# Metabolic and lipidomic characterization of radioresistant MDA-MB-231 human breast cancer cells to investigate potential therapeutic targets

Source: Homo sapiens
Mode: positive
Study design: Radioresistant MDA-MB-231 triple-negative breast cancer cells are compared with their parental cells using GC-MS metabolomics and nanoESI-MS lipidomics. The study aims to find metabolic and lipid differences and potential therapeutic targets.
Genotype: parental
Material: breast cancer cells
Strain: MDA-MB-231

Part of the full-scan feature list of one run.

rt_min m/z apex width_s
0.82 671.1 1.7e4 9
0.82 611.1 3.4e4 4
0.82 833.2 2.5e4 7
0.82 794.6 2.1e4 6
0.82 796.5 2.0e4 9
0.82 840.9 1.9e4 8
0.82 793.3 1.6e4 4
0.83 721.5 2.2e4 2
0.83 1056.4 1.8e4 3
0.83 627.5 1.8e4 5
0.83 812.6 1.7e4 8
0.83 766.5 1.7e4 4
0.83 1110.8 1.7e4 2
0.83 810.1 1.7e4 4
0.83 504.6 1.6e4 3
0.83 828.1 1.6e4 1
0.83 685.1 2.4e4 2
0.83 704.4 2.2e4 7
0.83 590.7 1.8e4 11
0.83 563.9 1.8e4 5
0.83 688.0 1.7e4 4
0.83 807.6 1.7e4 3
0.83 1104.1 1.6e4 1
0.83 808.5 2.3e4 4
0.83 1036.2 2.2e4 5
0.83 580.3 1.8e4 6
0.83 616.2 1.8e4 10
0.83 824.0 1.7e4 6
0.83 774.6 2.6e4 9
0.83 522.4 2.2e4 4
0.83 1032.8 2.1e4 3
0.83 598.2 1.9e4 4
0.83 642.0 1.8e4 10
0.84 720.9 2.8e4 2
0.84 734.8 2.6e4 1
0.84 790.0 2.6e4 5
0.84 817.2 2.5e4 2
0.84 834.4 2.4e4 7
0.84 1042.1 1.9e4 1
0.84 832.1 1.9e4 12
0.84 984.9 1.7e4 3
0.84 608.7 3.4e4 8
0.84 762.5 3.0e4 6
0.84 1039.4 1.8e4 2
0.84 599.0 1.7e4 5
0.84 810.5 2.6e4 13
0.84 834.2 2.1e4 14
0.84 748.5 2.0e4 4
0.84 504.6 1.7e4 4
0.84 537.2 1.7e4 6
0.84 1034.0 1.6e4 4
0.84 565.3 1.6e4 4
0.84 613.0 2.5e4 7
0.84 1129.8 2.1e4 1
0.84 783.0 2.0e4 2
0.84 639.5 1.8e4 3
0.84 1055.5 1.7e4 1
0.84 814.9 3.4e4 5
0.84 594.2 3.1e4 3
0.84 706.5 2.3e4 4
0.84 821.3 2.3e4 6
0.84 780.7 1.7e4 1
0.84 1036.9 1.6e4 1
0.85 782.6 3.1e4 8
0.85 564.5 2.2e4 6
0.85 896.0 2.2e4 5
0.85 833.8 2.0e4 4
0.85 591.1 1.9e4 17
0.85 777.1 1.8e4 9
0.85 836.4 1.7e4 5
0.85 773.3 1.6e4 8
0.85 797.2 1.6e4 2
0.85 595.9 2.4e4 9
0.85 810.2 2.0e4 2
0.85 1072.3 1.8e4 5
0.85 798.7 2.3e4 12
0.85 1008.5 1.8e4 1
0.85 685.2 1.8e4 4
0.85 626.2 1.7e4 2
0.85 687.4 1.7e4 4
0.85 593.0 3.3e4 9
0.85 508.6 2.7e4 5
0.85 747.5 1.9e4 4
0.85 749.6 1.7e4 2
0.85 1038.7 1.6e4 2
0.86 816.2 2.6e4 4
0.86 577.1 2.5e4 3
0.86 1014.1 2.1e4 2
0.86 824.6 2.1e4 14
0.86 596.8 1.9e4 3
0.86 735.5 1.8e4 7
0.86 808.6 2.6e4 4
0.86 792.4 2.5e4 8
0.86 840.5 1.7e4 2
0.86 1044.6 1.6e4 1
0.86 1036.3 1.9e4 13
0.86 831.7 1.8e4 7
0.86 797.3 1.7e4 3
0.86 1041.5 1.6e4 9
0.86 598.3 2.0e4 7
0.86 777.2 1.8e4 1
0.86 580.0 2.1e4 2
0.86 590.8 2.1e4 11
0.86 480.6 1.9e4 4
0.86 631.0 1.8e4 3
0.86 775.9 1.7e4 2
0.86 719.4 1.7e4 5
0.86 830.6 1.6e4 6
0.87 609.0 3.3e4 3
0.87 617.0 2.1e4 7
0.87 632.8 1.6e4 1
0.87 1014.3 2.9e4 5
0.87 562.7 2.5e4 1
0.87 768.7 2.1e4 2
0.87 1033.4 2.0e4 5
0.87 628.9 1.9e4 9
0.87 671.3 1.9e4 7
0.87 896.9 1.8e4 2
0.87 578.3 3.1e4 3
0.87 625.0 2.6e4 9
0.87 768.4 2.6e4 5
0.87 759.5 2.5e4 5
0.87 826.3 2.0e4 7
0.87 785.3 3.4e4 14
0.87 783.8 2.9e4 5
0.87 734.8 2.9e4 1
0.87 575.9 2.4e4 4
0.87 706.5 2.3e4 6
0.87 833.1 2.0e4 6
0.87 704.7 1.9e4 4
0.87 791.3 1.9e4 4
0.87 774.1 1.7e4 6
0.87 1038.2 1.6e4 6
0.87 685.1 1.7e4 5
0.88 759.9 2.2e4 1
0.88 1042.9 1.9e4 6
0.88 616.8 1.9e4 3
0.88 826.0 1.9e4 6
0.88 683.9 1.8e4 2
0.88 773.7 1.8e4 5
0.88 640.0 1.6e4 1
0.88 834.6 1.6e4 2
0.88 577.8 2.6e4 8
0.88 795.7 2.0e4 9
0.88 623.0 1.9e4 10
0.88 643.3 1.9e4 3
0.88 1040.7 1.7e4 7
0.88 597.1 1.6e4 5
0.88 1055.1 1.6e4 1
0.88 615.0 3.1e4 11
0.88 1009.9 2.8e4 8
0.88 775.5 2.7e4 4
0.88 591.2 2.6e4 4
0.88 613.1 2.4e4 2
0.88 772.6 2.3e4 2
0.88 766.5 1.9e4 1
0.88 1033.3 1.9e4 4
0.88 944.0 1.7e4 1
0.88 592.6 3.1e4 4
0.88 718.5 2.5e4 8
0.88 600.8 2.0e4 5
0.88 1169.3 1.9e4 8
0.88 794.4 1.9e4 9
0.88 778.4 1.8e4 3
0.88 1070.1 1.6e4 4
0.88 1056.5 1.6e4 1
0.88 815.4 2.8e4 10
0.88 1072.3 2.0e4 5
0.88 642.1 1.8e4 13
0.89 1009.8 3.1e4 6
0.89 895.7 2.6e4 2
0.89 783.5 2.5e4 5
0.89 808.5 2.5e4 3
0.89 627.0 2.4e4 1
0.89 616.2 1.8e4 4
0.89 750.3 1.8e4 4
0.89 565.1 1.8e4 2
0.89 600.5 1.7e4 4
0.89 1169.3 1.7e4 6
0.89 1025.5 1.6e4 3
0.89 821.4 2.4e4 2
0.89 679.4 1.8e4 2
0.89 895.1 1.8e4 1
0.89 730.4 1.7e4 2
0.89 1054.3 1.7e4 7
0.89 640.9 2.2e4 12
0.89 986.3 2.1e4 7
0.89 1008.7 2.0e4 5
0.89 1056.0 1.7e4 2
0.89 596.4 1.7e4 1
0.89 593.0 3.1e4 6
0.89 832.7 2.7e4 10
0.89 800.1 2.5e4 1
0.89 1036.6 1.7e4 2
0.89 1097.6 1.6e4 1
0.89 782.6 3.0e4 2
0.89 1037.0 1.8e4 5
0.89 532.3 1.8e4 2
0.89 1008.3 1.7e4 1
0.90 1009.3 3.4e4 8
0.90 577.1 2.2e4 2
0.90 1015.4 2.1e4 7
0.90 744.4 1.7e4 7
0.90 831.2 1.7e4 2
0.90 784.6 3.1e4 2
0.90 623.3 2.0e4 3
0.90 703.1 1.7e4 1
0.90 684.3 1.6e4 3
0.90 576.8 2.6e4 1
0.90 793.1 2.3e4 4
0.90 626.3 2.1e4 4
0.90 835.4 2.0e4 13
0.90 811.4 2.0e4 9
0.90 599.1 1.7e4 2
0.90 1053.8 1.7e4 3
0.90 584.7 1.6e4 6
0.90 612.2 2.4e4 4
0.90 792.5 2.2e4 5
0.90 598.9 2.2e4 6
0.90 596.2 2.0e4 3
0.90 622.2 1.8e4 5
0.90 1041.8 1.8e4 0
0.90 1037.7 1.7e4 1
0.90 628.0 1.7e4 7
0.91 735.5 3.0e4 1
0.91 718.2 2.2e4 5
0.91 504.5 2.2e4 1
0.91 796.6 2.1e4 10
0.91 813.0 1.9e4 2
0.91 599.9 1.8e4 3
0.91 775.5 1.7e4 2
0.91 1056.9 1.7e4 2
0.91 730.6 1.6e4 6
0.91 1073.7 1.6e4 2
0.91 580.4 1.6e4 4
0.91 789.9 2.8e4 3
0.91 746.9 2.5e4 1
0.91 721.2 2.2e4 8
0.91 611.5 2.1e4 3
0.91 681.0 1.8e4 2
0.91 616.7 1.8e4 2
0.91 757.7 1.7e4 4
0.91 782.6 2.8e4 5
0.91 789.4 2.6e4 2
0.91 805.6 2.2e4 4
0.91 812.4 2.1e4 5
0.91 823.3 1.7e4 2
0.91 769.4 1.7e4 4
0.91 1036.3 1.7e4 3
0.91 770.5 1.6e4 7
0.91 836.0 1.6e4 2
0.91 576.5 2.4e4 3
0.91 810.5 2.1e4 6
0.91 814.2 1.9e4 2
0.91 792.1 1.7e4 2
0.91 680.1 1.6e4 7
0.91 799.7 2.8e4 3
0.91 585.0 2.4e4 10
0.91 706.4 2.2e4 13
0.92 614.8 2.5e4 4
0.92 613.2 2.5e4 4
0.92 687.8 2.2e4 3
0.92 641.1 2.0e4 6
0.92 668.1 1.9e4 2
0.92 734.0 1.7e4 1
0.92 608.6 3.5e4 7
0.92 610.0 2.9e4 3
0.92 774.8 2.5e4 12
0.92 686.1 2.5e4 10
0.92 985.2 2.3e4 6
0.92 782.9 2.2e4 3
0.92 894.9 2.1e4 4
0.92 794.7 1.8e4 2
0.92 766.5 1.8e4 1
0.92 622.5 1.7e4 6
0.92 703.9 1.6e4 1
0.92 823.1 2.9e4 2
0.92 834.0 2.6e4 1
0.92 896.4 2.1e4 3
0.92 565.2 1.9e4 3
0.92 704.4 1.8e4 2
0.92 772.7 1.8e4 5
0.92 908.2 1.8e4 2
0.92 600.8 1.6e4 13
0.92 1014.6 2.8e4 2
0.92 721.0 2.4e4 2
0.92 774.8 2.3e4 17
0.92 626.7 2.3e4 5
0.92 677.0 2.0e4 4
0.92 776.1 1.9e4 7
0.92 600.3 1.9e4 1
0.92 797.3 1.6e4 2
0.92 816.9 3.3e4 5
0.92 808.6 2.7e4 5
0.92 627.0 2.7e4 7
0.92 895.4 2.3e4 6
0.92 704.8 2.0e4 4
0.92 826.4 2.0e4 1
0.92 685.0 1.9e4 8
0.92 825.8 1.7e4 3
0.92 1044.6 1.7e4 2
0.92 633.1 1.7e4 5
0.93 734.4 3.2e4 3
0.93 576.6 3.2e4 6
0.93 799.9 2.9e4 4
0.93 798.6 2.6e4 7
0.93 593.8 2.4e4 7
0.93 747.4 2.4e4 6
0.93 564.3 2.4e4 7
0.93 585.2 2.3e4 5
0.93 1014.5 2.3e4 1
0.93 1039.7 2.3e4 3
0.93 1037.2 2.1e4 2
0.93 835.3 1.8e4 2
0.93 806.6 1.7e4 6
0.93 1034.0 1.6e4 9
0.93 820.7 2.7e4 1
0.93 822.4 2.3e4 10
0.93 607.3 2.3e4 17
0.93 835.0 2.2e4 2
0.93 1070.5 1.7e4 6
0.93 508.6 2.4e4 3
0.93 532.4 2.3e4 3
0.93 985.4 2.3e4 6
0.93 564.2 2.2e4 3
0.93 811.7 2.1e4 6
0.93 623.5 1.7e4 6
0.93 609.3 3.3e4 14
0.93 593.9 2.8e4 4
0.93 642.3 1.8e4 4
0.94 768.5 2.6e4 3
0.94 733.2 2.5e4 3
0.94 630.7 2.1e4 5
0.94 606.9 1.8e4 13
0.94 809.6 1.7e4 10
0.94 625.2 2.4e4 10
0.94 806.3 2.0e4 10
0.94 1168.4 2.0e4 9
0.94 772.6 1.9e4 6
0.94 1072.4 1.7e4 2
0.94 523.1 1.7e4 9
0.94 580.8 1.6e4 6
0.94 1168.7 1.6e4 1
0.94 776.4 2.3e4 4
0.94 596.9 2.2e4 5
0.94 986.8 1.7e4 7
0.94 827.6 1.6e4 3
0.94 582.9 1.6e4 5
0.94 1014.2 2.7e4 4
0.94 763.0 2.3e4 8
0.94 791.1 1.8e4 6
0.94 750.5 1.7e4 5
0.94 684.1 2.5e4 11
0.94 831.6 2.3e4 3
0.94 799.7 2.1e4 2
0.94 631.2 1.8e4 1
0.95 627.3 2.2e4 5
0.95 707.5 1.8e4 3
0.95 754.5 1.6e4 5
0.95 611.6 2.4e4 1
0.95 809.5 1.9e4 3
0.95 703.5 2.7e4 8
0.95 579.8 2.5e4 5
0.95 763.1 1.9e4 3
0.95 605.2 1.6e4 1
0.95 607.9 2.2e4 3
0.95 532.2 2.3e4 6
0.95 794.6 2.2e4 6
0.95 630.9 1.7e4 5
0.95 823.2 1.7e4 2
0.96 808.5 2.7e4 5
0.96 810.5 2.1e4 6
0.96 744.5 2.0e4 7
0.96 746.5 3.4e4 6
0.96 759.2 2.7e4 5
0.96 615.2 2.1e4 2
0.96 625.7 1.7e4 7
0.96 612.9 2.5e4 2
0.96 815.3 2.4e4 6
0.96 576.0 2.2e4 6
0.96 1036.0 2.1e4 24
0.96 565.0 2.0e4 8
0.96 776.0 1.9e4 7
0.96 748.7 2.1e4 2
0.96 624.7 1.9e4 5
0.96 1008.4 1.9e4 3
0.96 1040.4 1.7e4 3
0.97 607.7 2.4e4 5
0.97 822.3 2.2e4 3
0.97 719.5 1.8e4 5
0.97 773.4 1.7e4 5
0.97 733.1 2.8e4 1
0.97 579.2 2.8e4 3
0.97 790.4 2.3e4 8
0.97 816.1 2.1e4 7
0.97 749.4 1.7e4 9
0.97 784.2 2.5e4 5
0.97 508.7 2.4e4 4
0.97 668.1 1.8e4 7
0.97 522.8 1.8e4 10
